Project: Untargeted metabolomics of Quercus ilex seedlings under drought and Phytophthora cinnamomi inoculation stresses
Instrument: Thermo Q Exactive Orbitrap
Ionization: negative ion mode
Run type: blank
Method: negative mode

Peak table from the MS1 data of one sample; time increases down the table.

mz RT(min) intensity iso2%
507.8754 0.43 2.1e5 -
343.9055 0.43 2.1e5 -
275.0384 0.43 2.0e5 -
340.8766 0.43 1.9e5 -
293.0490 0.43 1.9e5 -
320.8902 0.43 1.9e5 -
342.8734 0.43 1.9e5 -
443.8647 0.43 1.8e5 -
331.8611 0.43 1.8e5 -
247.9233 0.43 1.7e5 -
288.8871 0.43 1.6e5 -
368.9184 0.43 1.6e5 -
380.8722 0.43 1.6e5 -
299.9189 0.44 3.1e5 -
451.8202 0.44 2.2e5 -
260.9161 0.44 2.1e5 -
304.8745 0.44 2.0e5 -
368.8771 0.44 1.5e5 -
266.9236 0.44 2.1e5 -
309.8792 0.45 1.7e6 -
336.8869 0.45 9.7e5 -
109.0293 0.45 8.8e5 -
383.8325 0.45 3.5e5 -
456.8464 0.45 2.0e5 -
112.9816 0.46 2.0e6 -
272.8897 0.46 3.8e5 -
359.8617 0.46 2.2e5 -
118.9266 0.46 4.4e5 -
232.9245 0.46 4.3e5 -
252.9240 0.46 3.5e5 -
341.8502 0.46 2.6e5 -
310.9019 0.46 2.0e5 -
117.9285 0.47 2.0e6 -
75.0086 0.47 5.8e5 -
231.8630 0.48 3.4e5 -
231.8844 0.48 1.5e5 -
160.9354 0.48 1.4e6 -
159.9390 0.48 3.1e5 -
161.9356 0.48 1.7e5 -
113.5557 0.49 6.1e5 -
118.9266 0.49 5.6e5 -
563.1826 0.49 5.2e5 -
277.0328 0.49 3.4e5 -
181.9470 0.49 6.4e5 -
129.9757 0.49 2.4e5 -
252.9160 0.49 2.2e5 -
159.9650 0.49 2.1e5 -
213.8970 0.50 4.7e5 -
401.1295 0.50 3.1e5 -
112.4212 0.50 2.6e5 -
113.5538 0.50 2.5e5 -
94.9807 0.50 2.0e5 -
151.8965 0.50 1.6e5 -
387.1141 0.51 2.8e6 -
110.9757 0.51 1.4e6 -
293.8634 0.51 1.3e6 -
439.0856 0.51 1.1e6 -
75.0086 0.51 7.2e5 -
98.9490 0.51 6.5e5 -
341.1083 0.51 5.4e5 -
205.9359 0.51 5.3e5 -
261.8507 0.51 4.9e5 -
105.0192 0.51 4.4e5 -
289.0328 0.51 4.1e5 -
163.9412 0.51 3.1e5 -
440.0254 0.51 2.1e5 -
273.8638 0.51 1.8e5 -
356.8309 0.51 1.8e5 -
164.0022 0.51 1.7e5 -
244.9607 0.51 1.6e5 -
315.8636 0.51 1.6e5 -
324.8594 0.51 1.5e5 -
145.9306 0.51 3.3e6 -
144.9233 0.51 2.9e6 -
291.8744 0.51 1.6e6 -
115.9204 0.51 1.4e6 -
233.9305 0.51 1.4e6 -
89.0243 0.51 1.2e6 -
352.8531 0.51 1.1e6 -
101.9336 0.51 1.0e6 -
358.8193 0.51 8.9e5 -
133.0140 0.51 8.9e5 -
239.8965 0.51 6.5e5 -
225.8970 0.51 5.6e5 -
179.0349 0.51 4.1e5 -
141.0191 0.51 3.4e5 -
410.7909 0.51 3.0e5 -
98.9390 0.51 2.8e5 -
238.1084 0.51 2.6e5 -
391.8406 0.51 2.6e5 -
178.0871 0.51 2.6e5 -
102.9318 0.51 2.4e5 -
305.0487 0.51 2.4e5 -
191.0196 0.51 2.1e5 -
143.9352 0.51 2.0e5 -
128.9283 0.51 1.9e5 -
426.8063 0.51 1.9e5 -
245.8687 0.51 1.8e5 -
128.0352 0.51 1.6e5 -
290.0798 0.51 1.6e5 -
198.9363 0.52 3.2e6 -
153.0192 0.52 2.7e6 -
212.9107 0.52 2.1e6 -
221.9466 0.52 1.2e6 -
303.9132 0.52 7.8e5 -
199.9359 0.52 3.0e5 -
139.0035 0.52 3.0e5 -
230.9995 0.52 2.2e5 -
133.0504 0.52 1.9e5 -
132.9233 0.52 1.8e5 -
420.8403 0.52 1.6e5 -
227.8941 0.52 1.6e5 -
159.0298 0.52 1.5e5 -
125.0242 0.52 2.3e6 -
112.4178 0.52 7.2e5 -
118.9265 0.52 5.5e5 -
87.0087 0.52 5.5e5 -
117.0192 0.52 4.6e5 -
129.0192 0.52 4.2e5 -
184.9941 0.52 3.5e5 -
135.8945 0.52 2.3e5 -
213.9104 0.52 2.2e5 -
117.9285 0.53 2.5e6 -
89.0243 0.53 1.0e6 -
75.0087 0.53 7.8e5 -
196.9408 0.53 4.1e5 -
102.9566 0.53 4.3e5 -
248.9601 0.54 2.3e6 -
134.8945 0.54 1.9e6 -
113.5568 0.54 7.1e5 -
99.9255 0.54 3.2e5 -
163.0035 0.54 1.6e5 -
154.9281 0.55 1.3e6 -
132.9462 0.55 4.6e5 -
156.9250 0.55 4.3e5 -
274.8869 0.55 2.1e5 -
136.8914 0.55 5.3e5 -
130.9440 0.55 4.6e5 -
154.9048 0.55 4.2e5 -
113.5593 0.55 1.5e5 -
236.8871 0.56 6.9e5 -
296.8714 0.56 3.9e5 -
266.8820 0.56 2.5e5 -
200.8901 0.56 2.5e5 -
178.8841 0.56 1.6e5 -
284.9157 0.56 1.3e6 -
336.8869 0.56 1.1e6 -
198.8947 0.56 6.5e5 -
316.8532 0.56 4.7e5 -
278.8986 0.56 3.1e5 -
113.1536 0.56 1.8e5 -
348.8428 0.56 1.7e5 -
238.9009 0.56 1.6e5 -
156.9002 0.56 1.6e5 -
532.8410 0.56 1.5e5 -
314.9050 0.57 2.9e6 -
117.9285 0.57 2.9e6 -
412.8820 0.57 8.1e5 -
197.8950 0.57 4.9e5 -
456.8467 0.57 1.9e5 -
217.8537 0.57 1.8e5 -
296.8196 0.57 1.5e5 -
142.9749 0.57 2.7e6 -
292.9233 0.57 1.5e6 -
198.9178 0.57 1.4e6 -
174.9468 0.57 5.6e5 -
140.9859 0.57 5.0e5 -
434.8642 0.57 4.4e5 -
98.9558 0.57 4.1e5 -
232.9021 0.57 2.6e5 -
284.8684 0.57 2.4e5 -
336.8774 0.57 1.7e5 -
100.9337 0.58 2.0e6 -
158.9253 0.58 2.0e5 -
334.8506 0.58 1.8e5 -
300.8897 0.58 1.7e5 -
134.8945 0.59 1.6e6 -
109.0293 0.59 1.1e6 -
118.9266 0.59 7.0e5 -
277.0327 0.59 3.7e5 -
256.8736 0.59 3.1e5 -
294.8709 0.59 2.1e5 -
203.9060 0.59 1.9e5 -
262.9210 0.59 1.7e5 -
227.9127 0.59 1.7e5 -
390.9004 0.59 1.5e5 -
541.7878 0.59 1.5e5 -
204.9021 0.59 1.7e6 -
112.4185 0.59 7.6e5 -
345.8344 0.59 5.7e5 -
463.8046 0.59 2.0e5 -
96.5191 0.59 1.7e5 -
563.7704 0.59 1.7e5 -
97.4230 0.59 1.7e5 -
465.7938 0.60 3.5e5 -
363.8452 0.60 1.5e5 -
367.8163 0.60 2.2e5 -
101.9408 0.60 1.6e5 -
117.9285 0.61 2.4e6 -
315.8449 0.61 7.7e5 -
213.8970 0.61 5.8e5 -
75.0087 0.61 5.7e5 -
443.8118 0.61 4.7e5 -
391.8406 0.61 3.0e5 -
202.9070 0.61 1.8e5 -
278.8549 0.61 1.8e5 -
247.8577 0.62 1.7e6 -
389.8511 0.62 4.9e5 -
358.8192 0.62 4.1e5 -
441.8226 0.62 3.8e5 -
89.0243 0.62 9.4e5 -
242.8923 0.62 2.1e5 -
117.9285 0.63 2.2e6 -
113.5558 0.63 8.1e5 -
112.4191 0.63 8.0e5 -
239.8965 0.64 4.7e5 -
410.7909 0.64 2.0e5 -
113.5564 0.65 7.7e5 -
248.9601 0.66 2.3e6 -
113.5705 0.66 1.9e5 -
206.8990 0.66 1.8e5 -
112.4046 0.66 1.8e5 -
247.8482 0.66 1.7e5 -
210.9623 0.66 2.9e6 -
275.9183 0.66 4.2e5 -
117.9285 0.67 2.1e6 -
112.4198 0.67 6.7e5 -
158.9908 0.67 3.3e5 -
125.0242 0.67 2.3e6 -
112.9455 0.67 3.7e5 -
293.0489 0.67 2.2e5 -
113.5709 0.67 1.7e5 -
112.4206 0.68 2.8e5 -
163.0248 0.68 2.1e5 -
365.8276 0.68 1.7e5 -
113.5568 0.71 5.3e5 -
194.9056 0.71 8.0e5 -
117.9285 0.72 2.1e6 -
118.9266 0.72 5.5e5 -
144.9233 0.73 1.3e6 -
75.0087 0.73 5.8e5 -
117.9285 0.73 2.2e6 -
89.0243 0.73 1.7e6 -
343.8456 0.73 3.1e5 -
487.7757 0.73 1.6e5 -
208.9830 0.74 1.7e5 -
242.8934 0.74 1.6e5 -
118.9266 0.75 5.5e5 -
100.9335 0.76 3.1e6 -
144.9233 0.76 1.4e6 -
75.0087 0.78 7.1e5 -
113.5568 0.79 4.8e5 -
118.9266 0.80 5.5e5 -
113.5580 0.80 3.4e5 -
99.9255 0.81 2.5e5 -
144.9233 0.82 1.3e6 -
163.9412 0.82 2.6e5 -
245.8687 0.82 1.9e5 -
109.0293 0.83 8.7e5 -
125.0242 0.83 2.0e6 -
117.9285 0.84 2.1e6 -
413.8219 0.84 2.1e5 -
98.9737 0.85 7.6e5 -
118.9266 0.87 5.0e5 -
112.9988 0.88 1.7e5 -
113.5577 0.88 4.0e5 -
117.9285 0.90 2.1e6 -
113.5566 0.91 6.0e5 -
161.0454 0.91 2.4e6 -
89.0243 0.91 9.0e5 -
112.4186 0.91 5.9e5 -
144.9233 0.92 1.2e6 -
118.9266 0.92 5.3e5 -
99.9255 0.92 2.7e5 -
98.9737 0.93 6.2e5 -
113.0242 0.94 6.2e5 -
112.4184 0.99 5.9e5 -
100.9335 1.00 2.9e6 -
117.9285 1.01 2.0e6 -
118.9266 1.01 5.3e5 -
75.0087 1.02 6.2e5 -
100.9335 1.02 3.2e6 -
113.5568 1.02 6.1e5 -
98.9737 1.03 6.4e5 -
112.4193 1.03 5.2e5 -
151.8965 1.03 1.5e5 -
144.9233 1.03 1.3e6 -
113.0246 1.03 4.9e5 -
75.0087 1.06 6.0e5 -
113.0241 1.08 5.3e5 -
112.9457 1.08 2.5e5 -
96.9601 1.09 2.5e6 -
96.9661 1.09 3.8e5 -
118.9266 1.10 4.7e5 -
113.5563 1.10 5.1e5 -
75.0087 1.11 6.3e5 -
99.9255 1.11 2.7e5 -
237.9301 1.11 1.8e5 -
117.9286 1.11 2.1e6 -
118.9266 1.11 5.1e5 -
112.4165 1.11 2.3e5 -
98.9737 1.12 6.6e5 -
89.0244 1.12 9.4e5 -
109.0293 1.13 8.2e5 -
117.9286 1.14 1.9e6 -
75.0087 1.15 5.9e5 -
118.9266 1.15 5.4e5 -
117.9285 1.16 2.0e6 -
117.9285 1.18 2.0e6 -
144.9233 1.18 1.3e6 -
89.0243 1.18 9.2e5 -
98.9737 1.18 6.8e5 -
112.4186 1.18 4.6e5 -
113.5573 1.18 4.6e5 -
117.9285 1.20 2.0e6 -
98.9737 1.20 6.7e5 -
75.0087 1.20 6.0e5 -
109.0293 1.21 7.7e5 -
118.9266 1.21 5.3e5 -
113.5543 1.22 2.0e5 -
112.4204 1.23 3.1e5 -
89.0244 1.24 8.6e5 -
117.9286 1.26 2.1e6 -
99.9255 1.26 2.3e5 -
118.9266 1.27 5.2e5 -
98.9737 1.30 6.0e5 -
109.0293 1.30 8.2e5 -
112.4179 1.31 4.9e5 -
75.0087 1.32 4.9e5 -
117.9286 1.33 1.9e6 -
113.0250 1.33 4.3e5 -
99.9256 1.33 3.0e5 -
144.9233 1.33 1.4e6 -
118.9266 1.33 5.2e5 -
112.9986 1.33 2.1e5 -
100.9335 1.36 3.5e6 -
75.0087 1.36 4.9e5 -
145.9306 1.37 1.7e6 -
117.9286 1.37 2.2e6 -
112.9813 1.38 1.8e6 -
113.5572 1.40 4.4e5 -
96.9662 1.40 3.7e5 -
96.9602 1.40 1.8e6 -
98.9737 1.41 5.8e5 -
145.9307 1.42 1.8e6 -
117.9286 1.42 2.0e6 -
98.9737 1.45 6.1e5 -
112.4181 1.45 5.4e5 -
118.9266 1.45 5.0e5 -
89.0243 1.47 8.0e5 -
179.9361 1.48 4.6e5 -
352.8530 1.48 4.3e5 -
96.9601 1.48 2.4e6 -
113.5540 1.48 1.9e5 -
118.9266 1.49 5.4e5 -
208.9348 1.49 2.3e5 -
98.9737 1.50 6.3e5 -
227.9127 1.51 1.6e5 -
89.0243 1.53 8.5e5 -
75.0087 1.53 5.7e5 -
98.9737 1.54 5.7e5 -
118.9266 1.54 5.0e5 -
242.8922 1.55 1.7e5 -
112.9818 1.55 1.9e6 -
75.0086 1.55 4.9e5 -
75.0087 1.59 5.5e5 -
112.4193 1.59 4.7e5 -
117.9286 1.60 2.1e6 -
98.9737 1.61 6.4e5 -
113.5570 1.61 4.9e5 -
99.9255 1.61 2.9e5 -
75.0087 1.62 6.0e5 -
96.9602 1.62 2.3e6 -
341.8505 1.63 2.3e5 -
96.9661 1.63 3.7e5 -
162.9823 1.63 1.6e5 -
113.5539 1.64 1.9e5 -
89.0243 1.66 8.8e5 -
96.9664 1.66 4.2e5 -
75.0087 1.67 5.6e5 -
99.9255 1.67 2.7e5 -
113.5559 1.68 4.0e5 -
118.9266 1.68 4.9e5 -
98.9737 1.69 5.9e5 -
89.0243 1.70 8.4e5 -
75.0087 1.70 6.0e5 -
118.9266 1.70 5.2e5 -
112.4182 1.70 4.1e5 -
112.4192 1.72 4.7e5 -
99.0088 1.72 1.9e5 -
89.0243 1.73 8.5e5 -
100.9335 1.74 3.0e6 -
117.9286 1.75 2.0e6 -
113.5571 1.75 4.3e5 -
112.4180 1.75 4.2e5 -
118.9266 1.77 5.2e5 -
87.0087 1.77 5.1e5 -
110.9758 1.77 2.9e5 -
113.0241 1.78 5.8e5 -
96.9662 1.79 4.1e5 -
